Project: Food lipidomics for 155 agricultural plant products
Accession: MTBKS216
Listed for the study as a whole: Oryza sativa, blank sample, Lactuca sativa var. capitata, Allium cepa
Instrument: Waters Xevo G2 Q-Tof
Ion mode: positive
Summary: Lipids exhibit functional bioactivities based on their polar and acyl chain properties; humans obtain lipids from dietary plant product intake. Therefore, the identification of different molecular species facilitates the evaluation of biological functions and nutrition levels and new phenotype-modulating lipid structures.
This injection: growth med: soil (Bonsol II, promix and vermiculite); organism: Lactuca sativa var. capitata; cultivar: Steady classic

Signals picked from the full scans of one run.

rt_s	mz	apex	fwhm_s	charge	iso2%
18	317.1021	7.1e2	4	-	-
18	194.1211	6.1e2	2	-	-
18	213.1168	5.0e2	4	-	-
18	409.1783	4.6e2	1	-	-
18	347.1487	4.4e2	3	-	-
18	427.1680	4.1e2	4	-	-
18	257.1361	3.7e2	2	-	-
18	117.0937	3.5e2	5	-	-
18	193.0867	3.4e2	4	-	-
18	209.1377	3.4e2	2	-	-
18	279.0924	3.3e2	2	-	-
18	389.1542	3.3e2	2	-	-
18	375.1400	1.2e3	2	-	-
18	259.1813	9.5e2	2	-	-
18	373.1228	7.2e2	2	-	-
18	303.0787	7.1e2	2	-	-
18	238.0948	6.4e2	3	-	-
18	251.1865	6.2e2	3	-	-
18	227.1309	4.7e2	3	-	-
18	364.1430	4.4e2	4	-	-
18	298.0991	3.9e2	2	-	-
18	167.1073	3.8e2	3	-	-
18	189.0425	1.5e3	1	-	-
18	414.1282	7.1e2	3	-	-
18	183.1024	6.5e2	2	-	-
18	247.0438	5.6e2	3	-	-
18	277.1088	5.5e2	2	-	-
18	389.1203	3.3e2	2	-	-
19	331.1149	1.4e3	2	-	-
19	217.0722	1.1e3	4	-	-
19	345.1316	9.3e2	2	-	-
19	431.1509	8.5e2	2	-	-
19	445.2003	6.9e2	5	-	-
19	182.9845	4.9e2	3	-	-
19	403.1708	4.7e2	1	-	-
19	141.0926	4.0e2	2	-	-
19	130.0508	3.9e2	3	-	-
19	200.0720	1.0e3	6	-	-
19	487.1950	5.8e2	2	-	-
19	301.1249	5.1e2	2	-	-
19	411.1519	1.5e3	2	-	-
19	365.1035	1.0e3	2	-	-
19	254.1264	9.1e2	3	-	-
19	172.1338	8.2e2	2	-	-
19	565.1741	6.1e2	2	-	-
19	169.0905	4.8e2	2	-	-
19	429.1521	4.8e2	2	-	-
19	214.1785	4.8e2	3	-	-
19	477.1468	4.6e2	2	-	-
19	389.1594	3.6e2	2	-	-
19	143.1114	3.3e2	2	-	-
19	347.1625	5.5e2	3	-	-
19	241.1460	5.4e2	2	-	-
19	193.1438	5.1e2	3	-	-
19	329.1574	4.7e2	2	-	-
19	166.0934	4.5e2	2	-	-
19	605.1762	3.8e2	3	-	-
19	198.1210	3.8e2	3	-	-
19	194.1579	3.3e2	2	-	-
20	268.1079	1.2e3	1	-	-
20	328.2132	8.3e2	3	-	-
20	605.1672	7.2e2	3	-	-
20	257.1404	6.2e2	4	-	-
20	298.1052	3.8e2	2	-	-
20	191.1424	3.7e2	3	-	-
20	433.2556	3.6e2	2	-	-
20	260.0953	3.5e2	2	-	-
20	263.1302	1.6e3	3	-	-
20	155.1081	7.1e2	3	-	-
20	431.1863	6.5e2	4	-	-
20	185.1218	3.8e2	4	-	-
20	611.1877	3.7e2	2	-	-
20	309.2282	3.6e2	2	-	-
20	490.2107	6.0e2	3	-	-
20	207.1367	5.4e2	1	-	-
20	209.1225	5.0e2	4	-	-
20	169.0866	3.1e2	1	-	-
20	327.2067	1.4e3	5	-	-
20	211.1344	9.6e2	3	-	-
20	211.1002	5.8e2	2	-	-
20	359.1632	4.2e2	2	-	-
21	227.1558	7.3e2	5	1	-
21	198.1580	6.7e2	3	-	-
21	255.1386	3.0e2	2	-	-
21	171.1490	1.2e3	5	-	-
21	213.1494	1.1e3	2	-	-
21	247.0607	9.9e2	5	-	-
21	173.1205	8.6e2	3	-	-
21	269.1768	7.9e2	2	-	-
21	257.1365	6.6e2	2	-	-
21	735.2476	4.6e2	3	-	-
21	149.0233	3.3e2	4	-	-
21	231.0488	3.1e2	2	-	-
21	215.1641	1.4e3	8	-	-
21	451.2573	5.5e2	2	-	-
21	734.2541	5.1e2	2	-	-
21	147.9348	4.6e2	5	-	-
21	241.1409	4.6e2	3	-	-
21	201.1541	4.2e2	3	-	-
21	227.1351	3.9e2	3	-	-
